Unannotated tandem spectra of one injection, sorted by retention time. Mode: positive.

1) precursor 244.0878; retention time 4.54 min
207.0687, 100 | 178.0571, 83 | 207.1015, 78 |
189.0220, 71 | 244.0839, 69 | 105.0679, 68 |
207.0333, 51 | 208.0434, 46 | 225.0400, 43 |
169.0492, 33 | 170.0469, 31 | 131.0518, 30 |
97.9674, 30 | 204.0997, 29 | 207.1441, 28 |
196.9610, 28 | 103.0582, 27 | 131.0029, 27 |
112.0265, 26 | 118.9965, 26 | 191.0403, 26 |
134.9905, 25 | 190.0252, 25 | 226.0698, 25 |
112.9912, 25 | 141.0362, 25 | 195.1441, 25 |
223.0470, 25 | 124.0754, 24 | 149.0115, 24 |
192.1311, 24 | 54.0783, 23 | 208.1114, 22 |
175.0003, 22 | 215.1251, 22 | 242.0770, 21

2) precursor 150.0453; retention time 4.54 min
135.1036, 100 | 131.0005, 17 | 120.0787, 15 |
141.0362, 15 | 136.1075, 14 | 134.0968, 10 |
103.0549, 9 | 150.0432, 9 | 133.0618, 8 |
105.0677, 7 | 106.0636, 6 | 122.0905, 6 |
104.0087, 6 | 98.9766, 6 | 118.0636, 6 |
112.9912, 6 | 104.0574, 6 | 131.9990, 5 |
115.0516, 5 | 110.0218, 5 | 112.0012, 5 |
116.9602, 5 | 137.1122, 4 | 108.9016, 4 |
122.0597, 4 | 145.0611, 4

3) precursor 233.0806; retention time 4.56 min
233.0781, 100 | 157.0766, 30 | 140.0664, 13 |
202.8642, 13 | 180.9552, 12 | 231.1051, 12 |
209.9866, 12 | 193.1198, 12 | 207.0725, 11 |
191.9765, 11 | 208.9784, 11 | 188.1383, 10 |
91.0556, 10 | 149.9507, 10 | 203.0712, 10 |
216.1566, 10 | 159.0706, 10 | 209.9491, 9 |
112.9890, 9 | 130.9652, 9 | 120.0844, 8 |
194.9384, 8 | 118.0648, 8 | 152.9558, 8 |
212.9496, 8 | 213.0662, 7 | 158.9652, 7 |
192.9733, 7 | 105.0504, 7 | 143.9940, 7 |
192.9374, 6 | 111.0386, 6 | 210.9162, 5 |
177.0121, 5

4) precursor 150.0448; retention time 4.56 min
135.1035, 100 | 134.0954, 33 | 136.1072, 13 |
133.0651, 12 | 131.0003, 9 | 106.0666, 6 |
110.0113, 6 | 98.9785, 5 | 135.8937, 5 |
120.0802, 5 | 138.0856, 5 | 120.0212, 5 |
91.0556, 5 | 121.0832, 5 | 119.0768, 5 |
105.0749, 4 | 137.1144, 4 | 93.0682, 4 |
133.9588, 4 | 105.0300, 4 | 131.9996, 3 |
142.0353, 3 | 146.0479, 3 | 136.0469, 2

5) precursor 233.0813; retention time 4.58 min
233.0799, 100 | 148.1067, 22 | 210.9480, 15 |
174.0223, 15 | 101.9486, 14 | 124.9926, 14 |
186.1128, 14 | 98.9785, 13 | 106.0359, 13 |
228.0009, 13 | 100.9884, 12 | 117.0549, 12 |
143.9487, 12 | 144.9293, 12 | 206.0844, 12 |
190.1034, 12 | 148.9143, 11 | 127.1108, 11 |
128.9736, 11 | 142.0163, 10 | 217.1644, 10 |
171.0630, 10 | 185.0663, 10 | 158.9250, 10 |
212.9878, 10 | 193.9089, 9 | 154.9064, 9 |
196.0682, 8 | 207.0553, 8 | 219.1809, 8 |
195.0579, 8 | 217.0383, 8 | 191.1145, 8 |
196.1601, 7 | 231.0914, 7 | 144.9916, 6

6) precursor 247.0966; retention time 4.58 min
191.0705, 100 | 186.9558, 72 | 188.1409, 57 |
161.1228, 53 | 107.0486, 51 | 216.2620, 49 |
161.0914, 48 | 153.0641, 46 | 157.0265, 46 |
144.0776, 45 | 145.0875, 44 | 185.9663, 44 |
244.9185, 41 | 132.9266, 40 | 158.9627, 40 |
150.1018, 39 | 214.1104, 38 | 192.0704, 37 |
224.0157, 36 | 197.0894, 35 | 120.0779, 32 |
174.9874, 31 | 183.9985, 31 | 184.9905, 30 |
170.0883, 29 | 186.0558, 28 | 236.0277, 28 |
171.0552, 25 | 231.1035, 24 | 191.7919, 18

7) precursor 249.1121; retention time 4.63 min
249.1087, 100 | 203.1056, 12 | 191.0640, 11 |
133.9749, 11 | 144.0776, 10 | 192.0762, 9 |
226.1474, 9 | 229.9945, 9 | 231.1004, 9 |
182.8959, 9 | 99.0815, 8 | 155.9186, 8 |
113.9642, 8 | 223.0248, 8 | 228.0699, 8 |
230.0488, 8 | 204.0792, 8 | 142.0187, 8 |
130.0671, 7 | 187.1514, 7 | 247.0980, 7 |
161.0925, 7 | 196.9078, 7 | 234.1053, 7 |
123.0775, 7 | 147.0815, 7 | 185.9825, 7 |
225.9739, 7 | 205.0840, 6 | 198.0208, 6 |
208.0358, 6 | 212.9268, 5 | 247.2098, 5 |
192.9290, 5 | 208.1420, 5 | 188.0236, 5

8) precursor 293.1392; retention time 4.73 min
293.1354, 100 | 240.0717, 18 | 219.9830, 16 |
291.2909, 16 | 146.0624, 15 | 202.0318, 15 |
216.0777, 14 | 193.0812, 14 | 106.0605, 13 |
278.9188, 13 | 252.1532, 12 | 247.8831, 12 |
265.9674, 12 | 163.0866, 11 | 211.9030, 11 |
158.9326, 11 | 246.1222, 11 | 278.0686, 11 |
291.1211, 11 | 148.1237, 10 | 115.9641, 10 |
243.0812, 10 | 253.1465, 10 | 248.1558, 9 |
268.0389, 9 | 274.8819, 9 | 214.9120, 9 |
291.1856, 8 | 184.9472, 8 | 235.0855, 8 |
279.1049, 8 | 189.0484, 7 | 265.9382, 6

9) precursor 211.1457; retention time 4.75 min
211.1434, 100 | 149.1077, 43 | 130.0665, 23 |
159.0029, 22 | 131.0791, 19 | 183.0145, 17 |
154.0736, 16 | 194.1152, 16 | 153.0937, 16 |
188.0210, 15 | 123.0312, 15 | 199.0824, 15 |
209.0747, 15 | 140.1418, 15 | 186.9574, 15 |
197.1171, 15 | 100.9924, 14 | 134.0879, 14 |
109.1010, 14 | 146.9633, 14 | 127.0839, 13 |
137.0679, 13 | 147.1178, 13 | 153.0174, 13 |
209.0245, 12 | 187.0371, 12 | 182.9848, 12 |
183.9850, 12 | 184.9878, 11 | 128.0484, 11 |
133.9750, 11 | 199.8708, 11 | 204.9530, 11 |
176.9804, 11 | 179.0675, 11 | 125.9869, 11

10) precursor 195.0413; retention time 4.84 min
195.0386, 100 | 105.0728, 15 | 113.9388, 12 |
154.0718, 12 | 106.0728, 11 | 109.0844, 9 |
154.9634, 9 | 109.9591, 8 | 172.0457, 8 |
172.9815, 8 | 141.1402, 7 | 168.0028, 7 |
173.0784, 7 | 152.0538, 7 | 179.1021, 7 |
128.9844, 7 | 137.0725, 6 | 169.1345, 6 |
118.9487, 6 | 169.0724, 6 | 151.9606, 5 |
193.0203, 5 | 124.1086, 5 | 174.0275, 5 |
177.0863, 4 | 141.0220, 3 | 173.0182, 3

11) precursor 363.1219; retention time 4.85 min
105.0695, 100 | 227.0730, 27 | 133.0652, 25 |
361.0664, 22 | 363.1183, 22 | 359.1279, 19 |
106.0731, 16 | 195.0412, 14 | 361.1338, 13 |
341.1259, 10 | 345.1045, 10 | 170.0468, 10 |
343.1579, 9 | 211.0136, 8 | 323.1135, 8 |
325.1118, 8 | 360.1389, 8 | 212.0151, 7 |
304.1327, 5 | 336.1087, 5 | 211.1417, 5 |
232.0848, 5 | 174.0643, 5 | 240.0469, 5 |
164.9395, 5 | 191.0527, 5 | 134.0686, 5 |
214.9586, 5 | 342.9404, 5 | 175.0480, 5 |
189.0730, 5 | 215.0427, 5 | 241.0037, 5 |
103.0542, 4 | 185.0095, 4 | 189.0210, 4

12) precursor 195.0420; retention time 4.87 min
195.0385, 100 | 154.0702, 6 | 106.0713, 5 |
125.0726, 4 | 105.0718, 3 | 193.0616, 3 |
153.0665, 3 | 161.1454, 3 | 146.9753, 3 |
169.1318, 3 | 164.0919, 3 | 112.9887, 3 |
111.9526, 2 | 127.0815, 2 | 179.0114, 2

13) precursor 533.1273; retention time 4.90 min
195.0378, 100 | 207.0310, 52 | 361.0695, 37 |
189.0244, 36 | 379.0828, 31 | 251.0844, 29 |
196.0388, 28 | 105.0678, 23 | 253.0766, 23 |
385.1413, 23 | 531.0961, 19 | 362.0733, 19 |
236.9639, 18 | 403.1516, 16 | 210.0873, 16 |
339.0900, 15 | 325.1067, 15 | 409.8713, 15 |
320.0293, 14 | 365.1132, 14 | 273.0863, 14 |
211.0316, 13 | 240.9447, 13 | 384.1553, 13 |
326.0204, 13 | 402.0603, 13 | 164.1607, 13 |
300.9789, 13 | 130.0692, 12 | 383.0432, 12 |
117.0677, 12 | 272.0677, 12 | 354.9962, 12 |
395.0677, 12 | 234.0595, 12 | 191.0483, 11

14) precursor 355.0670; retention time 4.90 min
223.0043, 100 | 105.0685, 67 | 225.0047, 56 |
337.0509, 47 | 204.9933, 43 | 181.0172, 37 |
179.0022, 29 | 188.9946, 28 | 207.9988, 28 |
205.0810, 25 | 339.0940, 25 | 205.9975, 24 |
353.0662, 23 | 207.0273, 18 | 338.0475, 17 |
191.0111, 17 | 225.0429, 16 | 181.9738, 16 |
162.9822, 15 | 241.0323, 15 | 91.0650, 15 |
102.8609, 15 | 180.0051, 15 | 190.9850, 15 |
106.0686, 15 | 108.9736, 15 | 179.0646, 14 |
203.0625, 14 | 224.0125, 14 | 150.9699, 14 |
226.1114, 14 | 243.0220, 14 | 128.9866, 14 |
171.1436, 14 | 285.1483, 14 | 242.0272, 13

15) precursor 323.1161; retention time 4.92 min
173.0565, 100 | 170.0486, 41 | 189.0215, 21 |
171.0496, 15 | 207.0327, 13 | 172.0439, 12 |
105.0689, 12 | 174.0594, 11 | 165.0742, 9 |
226.0445, 8 | 225.0423, 8 | 209.0630, 8 |
106.0718, 7 | 190.0261, 6 | 208.0357, 6 |
229.0332, 6 | 191.0556, 6 | 227.0770, 6 |
133.0636, 4 | 283.1490, 4 | 91.0530, 4 |
147.0633, 4 | 193.0170, 4 | 321.1293, 4 |
179.0434, 3 | 174.0386, 3 | 194.0264, 3 |
211.0300, 3 | 113.0218, 3 | 134.0680, 3 |
165.0263, 3 | 246.0814, 3 | 104.0593, 2 |
279.0981, 2 | 281.0832, 2 | 181.0462, 2

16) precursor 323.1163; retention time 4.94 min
173.0562, 100 | 170.0483, 59 | 189.0203, 40 |
207.0319, 36 | 105.0694, 30 | 171.0515, 17 |
106.0712, 12 | 191.0505, 12 | 208.0373, 12 |
172.0438, 11 | 227.0780, 9 | 190.0257, 8 |
174.0600, 8 | 209.0688, 8 | 225.0414, 8 |
305.0968, 8 | 226.0449, 8 | 103.0508, 7 |
210.0701, 6 | 321.1270, 6 | 165.0762, 6 |
174.0426, 5 | 179.0513, 5 | 95.0213, 5 |
229.0332, 5 | 118.0042, 4 | 153.0271, 4 |
189.0592, 4 | 251.9193, 4 | 265.1111, 4 |
228.0861, 4 | 229.0735, 4 | 193.0121, 4 |
243.0346, 4 | 183.0870, 4 | 227.0502, 4

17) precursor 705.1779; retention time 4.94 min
705.1691, 100 | 361.0714, 64 | 644.0106, 63 |
195.0379, 50 | 645.0136, 27 | 362.0686, 23 |
534.1177, 19 | 379.0776, 17 | 533.1194, 16 |
196.0422, 14 | 413.2629, 11 | 552.0778, 10 |
403.0539, 9 | 528.0998, 9 | 531.8979, 9 |
294.9740, 9 | 497.1700, 8 | 443.9447, 8 |
498.1423, 8 | 295.1142, 8 | 445.2604, 8 |
539.1304, 8 | 615.0350, 8 | 300.1095, 7 |
646.0072, 7 | 467.1726, 7 | 490.0690, 7 |
703.1489, 7 | 439.0772, 7 | 452.0533, 7 |
428.8085, 7 | 702.1871, 7 | 449.1739, 7 |
452.1548, 7 | 470.2239, 7 | 540.1362, 7

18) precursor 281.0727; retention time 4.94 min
195.0384, 100 | 189.0219, 37 | 182.0817, 28 |
245.9909, 26 | 106.0728, 26 | 165.0570, 23 |
209.0272, 21 | 207.0328, 20 | 170.0493, 17 |
134.0601, 17 | 174.8975, 17 | 232.0617, 17 |
149.1426, 16 | 225.0411, 16 | 190.0237, 16 |
208.0358, 16 | 234.1540, 15 | 254.0700, 15 |
107.0486, 15 | 181.0274, 14 | 235.0269, 14 |
250.8496, 14 | 120.0800, 14 | 176.1050, 14 |
217.0821, 14 | 264.1046, 14 | 133.0618, 13 |
231.0550, 13 | 261.9740, 13 | 185.0527, 13 |
249.0907, 13 | 257.0700, 13 | 134.1062, 12 |
279.1543, 12 | 226.0397, 12 | 251.1113, 12

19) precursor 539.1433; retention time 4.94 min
195.0379, 100 | 367.0882, 42 | 189.0209, 24 |
248.1003, 19 | 283.1388, 18 | 249.1042, 17 |
314.2067, 12 | 278.1447, 12 | 366.9556, 12 |
285.0510, 12 | 347.0767, 10 | 408.1421, 10 |
461.2306, 10 | 153.0419, 10 | 233.0832, 10 |
280.1264, 10 | 281.2000, 10 | 386.2451, 10 |
389.0703, 10 | 229.1019, 10 | 278.0784, 10 |
369.0898, 10 | 396.0455, 10 | 536.2257, 10 |
281.0665, 9 | 317.1698, 9 | 391.1391, 9 |
412.0348, 9 | 225.0407, 9 | 256.1220, 9 |
322.0869, 9 | 341.0963, 9 | 461.9575, 9 |
167.0702, 9 | 196.0459, 9 | 232.0877, 9

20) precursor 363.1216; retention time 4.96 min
105.0699, 100 | 133.0645, 27 | 345.1038, 25 |
170.0477, 25 | 195.0352, 23 | 207.0297, 18 |
323.1144, 15 | 103.0539, 15 | 106.0722, 13 |
343.1171, 12 | 361.0721, 12 | 189.0320, 10 |
191.0577, 9 | 211.0070, 9 | 134.0625, 9 |
344.1318, 9 | 211.0723, 9 | 215.0739, 8 |
232.1424, 8 | 209.0637, 8 | 249.9679, 7 |
181.9956, 7 | 190.1198, 7 | 216.0659, 7 |
283.1459, 7 | 91.0518, 7 | 278.1050, 7 |
343.0804, 7 | 104.0533, 7 | 137.0212, 7 |
163.0001, 7 | 348.2568, 7 | 346.1046, 7 |
228.0699, 6 | 345.0498, 6 | 219.1514, 6

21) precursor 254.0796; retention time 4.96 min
254.0759, 100 | 231.0620, 58 | 213.0492, 57 |
105.0675, 41 | 236.0648, 37 | 207.0329, 36 |
169.0626, 34 | 187.0690, 30 | 195.0409, 29 |
189.0186, 29 | 123.0157, 21 | 225.0383, 21 |
232.0614, 19 | 151.0488, 19 | 133.0662, 15 |
139.0907, 14 | 191.1474, 14 | 170.0564, 14 |
211.0463, 13 | 202.0147, 13 | 141.0267, 13 |
237.1602, 12 | 196.0472, 12 | 208.0325, 12 |
159.0409, 12 | 215.0491, 12 | 173.1543, 12 |
208.1219, 12 | 132.9633, 11 | 191.0154, 11 |
193.1143, 11 | 103.0589, 11 | 132.0904, 10 |
160.0736, 10 | 181.0516, 10 | 209.0647, 10

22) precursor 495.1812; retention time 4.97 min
105.0686, 100 | 193.0114, 63 | 493.1699, 36 |
211.0245, 30 | 363.1144, 28 | 361.1239, 27 |
343.0831, 22 | 344.0875, 19 | 225.0413, 19 |
191.0567, 18 | 103.0569, 18 | 307.1073, 18 |
301.1172, 17 | 324.1209, 17 | 367.1519, 17 |
283.1368, 17 | 343.1122, 17 | 212.0304, 16 |
345.1107, 15 | 326.1083, 14 | 364.1198, 14 |
325.1053, 14 | 123.0930, 14 | 208.0358, 14 |
354.1794, 13 | 197.0782, 13 | 346.1186, 13 |
192.0593, 12 | 189.0456, 11 | 321.9620, 11 |
395.1669, 11 | 134.0625, 11 | 303.1352, 11 |
207.0310, 11 | 342.1122, 11 | 433.1528, 11

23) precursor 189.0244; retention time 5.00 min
170.0598, 100 | 115.0542, 57 | 142.0651, 28 |
171.0613, 15 | 140.0477, 7 | 189.0216, 6 |
143.0700, 5 | 116.0564, 5 | 146.0606, 4 |
105.0684, 4 | 141.0579, 4 | 172.0653, 2 |
165.9934, 2

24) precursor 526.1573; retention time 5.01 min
189.0214, 100 | 207.0316, 90 | 339.0900, 81 |
394.0967, 47 | 225.0431, 40 | 376.0834, 31 |
170.0572, 28 | 340.0934, 22 | 226.0429, 22 |
262.0421, 19 | 395.0932, 19 | 332.0912, 18 |
190.0247, 16 | 263.0390, 13 | 244.0302, 12 |
377.1459, 12 | 226.0188, 11 | 243.0847, 11 |
214.9558, 10 | 377.0938, 10 | 296.9978, 9 |
375.1656, 9 | 378.1394, 9 | 389.9780, 9 |
152.9633, 9 | 395.0476, 9 | 355.0191, 9 |
177.0334, 8 | 341.1018, 8 | 147.9832, 8 |
382.6789, 8 | 185.1882, 8 | 352.1227, 8 |
301.9468, 8 | 144.9941, 8 | 182.0264, 8

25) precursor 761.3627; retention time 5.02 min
761.3558, 100 | 611.0345, 14 | 440.0481, 13 |
565.1320, 12 | 537.0146, 12 | 669.5610, 12 |
387.9762, 12 | 446.9567, 12 | 442.0894, 11 |
582.9166, 11 | 441.9639, 11 | 467.0535, 11 |
562.0233, 11 | 198.0434, 10 | 670.2512, 10 |
262.1611, 10 | 632.2660, 10 | 737.8715, 10 |
733.3546, 10 | 644.0062, 10 | 697.1007, 9 |
714.0536, 9 | 583.9068, 9 | 593.3026, 9 |
577.0406, 9 | 279.0153, 8 | 332.8913, 8 |
492.0849, 8 | 614.0242, 8 | 195.0330, 8 |
497.0640, 8 | 572.1890, 8 | 636.3058, 8 |
623.0869, 8 | 521.0307, 8 | 433.8970, 7

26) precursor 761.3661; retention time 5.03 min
761.3549, 100 | 733.3517, 21 | 189.0265, 16 |
432.1988, 15 | 552.0045, 15 | 195.0412, 14 |
255.9947, 13 | 454.0402, 13 | 299.0350, 12 |
759.1160, 11 | 483.0674, 11 | 758.1129, 11 |
248.1338, 11 | 349.9115, 11 | 486.1384, 10 |
734.3561, 10 | 529.1066, 10 | 564.2620, 10 |
674.5449, 10 | 227.0942, 10 | 758.2335, 10 |
467.5475, 10 | 610.2178, 10 | 658.5296, 10 |
534.1312, 10 | 722.9845, 10 | 609.1171, 9 |
520.9714, 9 | 644.0065, 9 | 404.0704, 9 |
621.2846, 9 | 697.1214, 9 | 561.0090, 8 |
518.0004, 8 | 611.1572, 8 | 640.1467, 8

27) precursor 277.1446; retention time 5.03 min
207.0339, 100 | 189.0223, 83 | 235.0249, 25 |
254.0739, 24 | 195.0372, 20 | 231.0598, 18 |
225.0429, 15 | 213.0474, 14 | 151.0493, 13 |
275.1278, 13 | 253.0431, 12 | 208.0319, 11 |
172.0614, 11 | 222.0986, 10 | 246.1534, 10 |
147.9800, 10 | 199.9692, 10 | 219.0519, 10 |
193.0346, 9 | 272.1927, 9 | 169.0572, 9 |
238.1113, 9 | 259.0895, 9 | 193.0120, 9 |
248.9338, 9 | 223.2181, 9 | 252.0837, 9 |
165.0213, 8 | 145.0379, 8 | 146.0575, 8 |
170.0650, 8 | 181.0168, 8 | 197.0168, 8 |
219.1102, 8 | 236.0679, 8 | 254.0407, 8

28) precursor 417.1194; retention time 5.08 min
246.0436, 100 | 228.0329, 86 | 264.0535, 46 |
247.0468, 13 | 229.0363, 10 | 265.0567, 6 |
212.0674, 5 | 204.0326, 3 | 186.9933, 3 |
184.0031, 3 | 156.0110, 3 | 160.0028, 3 |
214.0165, 3 | 130.0640, 2 | 192.0316, 2 |
232.0297, 2 | 174.0212, 2 | 216.0329, 2 |
220.0662, 2

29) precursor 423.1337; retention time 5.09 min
234.0490, 100 | 130.0646, 29 | 235.0542, 21 |
212.0672, 19 | 250.0352, 11 | 421.1025, 10 |
232.0240, 9 | 423.1284, 9 | 405.1138, 9 |
131.0713, 8 | 246.0458, 7 | 172.0769, 6 |
268.0555, 5 | 202.0844, 5 | 407.1324, 5 |
364.1286, 4 | 208.0692, 4 | 406.1332, 4 |
163.0306, 4 | 272.0384, 4 | 103.0587, 4 |
274.0701, 4 | 380.0941, 4 | 233.0693, 4 |
218.0803, 4 | 233.1532, 4 | 252.0621, 4 |
160.0762, 4 | 187.9992, 3 | 237.1128, 3 |
249.0437, 3 | 252.0380, 3 | 269.0531, 3 |
188.0696, 3 | 304.1361, 3 | 172.1214, 3

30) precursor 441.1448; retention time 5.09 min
130.0649, 100 | 190.0856, 97 | 423.1255, 27 |
172.0743, 26 | 131.0690, 20 | 441.1384, 17 |
212.0652, 14 | 439.0752, 13 | 253.1016, 13 |
251.0762, 12 | 437.1553, 10 | 191.0906, 9 |
253.0033, 8 | 253.0578, 8 | 419.1361, 8 |
144.0824, 8 | 225.0087, 7 | 253.9970, 7 |
173.0788, 7 | 115.0589, 7 | 250.1102, 6 |
230.0672, 6 | 250.0277, 6 | 233.0195, 6 |
252.1721, 6 | 211.9869, 6 | 250.0718, 5 |
232.0636, 5 | 170.0958, 5 | 252.0082, 5 |
231.0702, 5 | 235.0563, 5 | 384.6980, 5 |
405.1235, 5 | 439.2191, 5 | 145.0539, 5

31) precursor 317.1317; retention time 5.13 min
246.0426, 100 | 228.0320, 43 | 264.0574, 31 |
247.0448, 11 | 265.0634, 10 | 230.0277, 9 |
121.0963, 9 | 156.0177, 9 | 220.0186, 9 |
250.0623, 9 | 168.0105, 9 | 149.0600, 9 |
157.0040, 8 | 268.0388, 8 | 108.0641, 8 |
119.0486, 8 | 202.0487, 8 | 266.0420, 8 |
315.1452, 8 | 190.8724, 7 | 171.0630, 7 |
202.0176, 7 | 219.0041, 7 | 223.0130, 7 |
273.1490, 7 | 292.0479, 7 | 186.9908, 7 |
230.0639, 7 | 257.1104, 7 | 236.9550, 7 |
278.0537, 7 | 249.1128, 7 | 274.0385, 7 |
174.0196, 6 | 229.0342, 6 | 289.9778, 6

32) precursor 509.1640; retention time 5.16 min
320.0768, 100 | 246.0425, 80 | 228.0304, 57 |
417.1095, 56 | 264.0518, 44 | 234.0487, 43 |
418.1101, 25 | 265.0561, 23 | 321.0882, 20 |
247.0485, 16 | 379.0852, 16 | 209.0560, 14 |
211.0751, 14 | 380.1304, 14 | 227.0702, 14 |
317.0175, 12 | 358.0928, 12 | 189.0834, 12 |
361.1265, 12 | 317.1309, 12 | 187.0370, 12 |
268.0420, 12 | 141.0385, 11 | 183.0602, 11 |
379.1906, 11 | 319.1294, 11 | 325.2736, 11 |
130.0671, 10 | 189.0237, 10 | 239.1473, 10 |
317.0778, 10 | 362.1241, 10 | 380.0968, 10 |
297.0627, 10 | 357.0805, 10 | 419.1034, 10

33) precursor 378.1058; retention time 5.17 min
246.0428, 100 | 228.0322, 88 | 264.0551, 41 |
189.0216, 35 | 339.0907, 34 | 207.0322, 23 |
317.1272, 16 | 247.0472, 14 | 229.0369, 13 |
257.1054, 13 | 318.1277, 12 | 225.0443, 9 |
220.0681, 8 | 299.1096, 7 | 174.0252, 7 |
271.1234, 7 | 258.1140, 7 | 181.0207, 6 |
202.0275, 6 | 202.0572, 6 | 218.9835, 5 |
214.0188, 5 | 246.1034, 5 | 340.0992, 5 |
130.0622, 5 | 144.9940, 5 | 226.9982, 5 |
186.0232, 4 | 359.1347, 4 | 348.9963, 4 |
137.0282, 4 | 208.0403, 4 | 160.0108, 4 |
186.9962, 4 | 189.0894, 4 | 281.0347, 4

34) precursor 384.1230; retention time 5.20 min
207.0310, 100 | 339.0877, 69 | 234.0498, 69 |
189.0208, 49 | 225.0419, 48 | 195.0381, 46 |
130.0641, 40 | 359.1330, 39 | 246.0441, 36 |
105.0690, 29 | 190.0281, 27 | 210.0703, 23 |
235.0502, 20 | 343.0842, 19 | 133.0670, 19 |
191.0570, 19 | 208.0359, 18 | 229.0388, 18 |
295.1930, 17 | 340.0925, 17 | 307.0924, 16 |
179.0808, 15 | 209.0648, 15 | 199.0585, 14 |
321.0772, 14 | 226.0430, 14 | 233.9867, 14 |
343.1137, 14 | 248.0993, 14 | 233.0560, 13 |
161.0092, 13 | 269.9320, 13 | 175.0292, 13 |
174.0512, 13 | 158.8674, 13 | 369.0674, 13

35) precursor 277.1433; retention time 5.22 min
189.0210, 100 | 207.0312, 94 | 225.0432, 59 |
235.0267, 52 | 277.1412, 38 | 253.0434, 30 |
151.0480, 22 | 195.0372, 21 | 163.0078, 21 |
231.0577, 19 | 229.0659, 17 | 143.0023, 17 |
99.0003, 16 | 129.0704, 15 | 214.0959, 15 |
155.0303, 15 | 254.0758, 15 | 191.0402, 14 |
236.0307, 14 | 275.1640, 14 | 207.8781, 14 |
235.0970, 14 | 212.0595, 13 | 219.1086, 13 |
159.0380, 13 | 262.0676, 13 | 242.9882, 13 |
141.0693, 12 | 167.9874, 12 | 226.0469, 12 |
173.0549, 12 | 215.0754, 12 | 219.0475, 12 |
123.0158, 12 | 181.0169, 12 | 222.9863, 12

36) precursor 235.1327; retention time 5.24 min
235.1292, 100 | 207.0326, 44 | 189.0231, 37 |
195.0385, 18 | 147.9837, 14 | 225.0420, 14 |
174.0898, 9 | 193.0511, 8 | 145.0372, 8 |
233.1047, 8 | 231.0580, 7 | 169.0647, 7 |
213.0518, 7 | 146.1037, 6 | 150.0409, 6 |
153.0592, 6 | 133.0643, 6 | 148.9872, 6 |
132.0447, 6 | 185.0339, 6 | 197.1286, 6 |
184.0116, 6 | 175.0714, 6 | 196.0487, 6 |
163.0027, 5 | 164.0054, 5 | 170.0446, 5 |
208.0288, 5 | 227.0763, 5 | 123.0158, 5 |
148.0534, 5 | 165.9919, 5 | 191.9821, 5 |
205.9343, 5 | 91.0518, 5 | 132.1019, 5

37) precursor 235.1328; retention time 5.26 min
235.1291, 100 | 189.0217, 70 | 207.0318, 48 |
225.0427, 24 | 163.0027, 12 | 179.1047, 12 |
190.0216, 12 | 157.0963, 11 | 105.0721, 11 |
219.9712, 10 | 165.0724, 10 | 195.0403, 10 |
171.0656, 9 | 179.1340, 9 | 184.0042, 8 |
208.0311, 8 | 130.9993, 8 | 132.0447, 8 |
198.1189, 8 | 147.9814, 8 | 148.9909, 8 |
148.0631, 8 | 169.0557, 8 | 191.0252, 8 |
211.9986, 7 | 122.0311, 7 | 139.0038, 7 |
147.0067, 7 | 111.9780, 7 | 160.9865, 7 |
174.1036, 7 | 209.0590, 7 | 213.9299, 7 |
145.0371, 7 | 178.0622, 7 | 101.9527, 7

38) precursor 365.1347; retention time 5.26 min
365.1351, 100 | 105.0691, 62 | 195.0385, 40 |
189.0210, 35 | 363.1670, 24 | 246.1178, 21 |
217.0852, 18 | 359.1454, 17 | 242.0738, 14 |
91.0537, 14 | 251.0925, 14 | 345.1098, 14 |
208.1019, 14 | 341.2435, 14 | 207.0260, 13 |
307.9624, 13 | 107.0754, 13 | 325.1158, 13 |
341.1406, 13 | 143.0663, 13 | 235.0045, 13 |
347.1369, 13 | 363.1278, 13 | 134.0696, 13 |
322.0157, 13 | 342.1328, 12 | 225.0415, 12 |
344.1208, 12 | 236.0674, 12 | 308.1161, 12 |
157.0664, 12 | 183.1054, 12 | 203.0514, 11 |
213.0140, 11 | 213.0346, 11 | 279.0185, 11

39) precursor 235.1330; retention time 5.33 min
235.1299, 100 | 189.0222, 53 | 207.0326, 45 |
105.0671, 29 | 233.1131, 29 | 225.0415, 23 |
190.0230, 19 | 163.0078, 18 | 226.0409, 16 |
170.0443, 12 | 148.9793, 11 | 201.0430, 11 |
99.9870, 11 | 117.0033, 11 | 107.0773, 10 |
208.0371, 10 | 233.0630, 10 | 139.0743, 10 |
192.9789, 10 | 209.0418, 10 | 165.9943, 9 |
213.0612, 9 | 179.0435, 9 | 135.1130, 9 |
136.9188, 8 | 147.0093, 8 | 230.0670, 8 |
97.9655, 8 | 147.9803, 8 | 195.0329, 8 |
229.0588, 8 | 170.0624, 8 | 183.9985, 8 |
178.9930, 8 | 179.0675, 8 | 195.9094, 8

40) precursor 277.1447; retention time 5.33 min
207.0327, 100 | 189.0217, 77 | 277.1405, 50 |
225.0431, 32 | 235.0278, 25 | 208.0334, 22 |
213.0491, 16 | 254.0818, 14 | 183.0332, 13 |
190.0308, 13 | 227.0874, 12 | 229.1142, 12 |
193.9782, 11 | 151.0524, 11 | 195.0422, 11 |
215.1630, 11 | 123.0180, 10 | 193.0167, 10 |
203.9770, 10 | 237.1420, 10 | 246.1909, 10 |
159.0932, 10 | 91.0537, 9 | 192.0566, 9 |
219.0488, 9 | 226.0428, 9 | 232.0849, 9 |
165.9943, 9 | 184.0039, 9 | 223.0844, 9 |
212.0624, 9 | 236.0491, 9 | 147.9857, 9 |
159.9655, 8 | 229.0690, 8 | 238.0316, 8

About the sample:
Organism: Actinomyces meyeri
MS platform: maXis
This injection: material: biofilm extract
Study: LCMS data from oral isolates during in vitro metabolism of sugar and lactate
